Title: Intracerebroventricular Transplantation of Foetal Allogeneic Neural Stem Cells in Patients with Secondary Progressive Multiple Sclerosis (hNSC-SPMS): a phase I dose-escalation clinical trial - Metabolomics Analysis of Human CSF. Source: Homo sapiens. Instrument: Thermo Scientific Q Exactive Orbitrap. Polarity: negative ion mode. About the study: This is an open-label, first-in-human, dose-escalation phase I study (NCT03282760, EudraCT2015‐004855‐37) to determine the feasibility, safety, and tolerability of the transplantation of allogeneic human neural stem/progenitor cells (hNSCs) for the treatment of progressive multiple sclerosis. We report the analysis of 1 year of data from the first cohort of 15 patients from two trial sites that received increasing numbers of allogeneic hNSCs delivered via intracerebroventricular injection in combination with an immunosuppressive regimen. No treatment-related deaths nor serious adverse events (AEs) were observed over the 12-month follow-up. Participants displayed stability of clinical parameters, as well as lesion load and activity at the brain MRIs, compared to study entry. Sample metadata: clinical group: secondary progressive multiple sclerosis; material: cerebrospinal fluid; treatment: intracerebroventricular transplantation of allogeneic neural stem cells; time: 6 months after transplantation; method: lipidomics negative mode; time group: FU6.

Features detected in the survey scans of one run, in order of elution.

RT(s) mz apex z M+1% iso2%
104 194.9811 1.1e4 - - -
104 393.1719 1.1e4 - - -
104 217.0752 8.2e3 - - -
104 329.0214 1.2e4 - - -
105 397.2265 3.8e4 - - -
105 329.0736 1.3e4 - - -
105 218.0932 9.9e3 - - -
106 401.3022 4.1e4 1 24 -
106 395.2441 3.1e4 - - -
106 225.1494 1.2e4 - - -
106 237.1608 1.1e4 - - -
106 466.1113 1.0e4 - - -
106 239.2012 1.0e4 - - -
106 361.0449 1.0e4 - - -
106 172.1415 9.9e3 - - -
106 416.0194 2.1e4 - - -
106 441.2530 1.6e4 - - -
106 184.0094 1.2e4 - - -
106 245.1294 1.0e4 - - -
107 286.0646 2.8e4 - - -
107 583.2567 1.6e4 - - -
107 243.0602 1.4e4 - - -
107 315.0217 1.3e4 - - -
107 308.1976 1.2e4 - - -
107 701.3338 1.1e4 - - -
107 215.1400 9.4e3 - - -
107 209.0303 1.0e5 - - -
107 381.0714 8.7e4 1 30 18
107 209.0666 4.7e4 - - -
107 169.0160 1.8e4 - - -
107 152.9670 1.3e4 - - -
107 235.1088 1.1e4 - - -
107 389.1593 1.0e4 - - -
107 169.0609 9.6e3 - - -
107 129.0544 8.6e3 - - -
107 231.1430 8.4e3 - - -
107 224.0320 8.8e4 - - -
107 177.0772 2.7e4 - - -
107 168.0188 2.6e4 - - -
107 287.0623 2.0e4 - - -
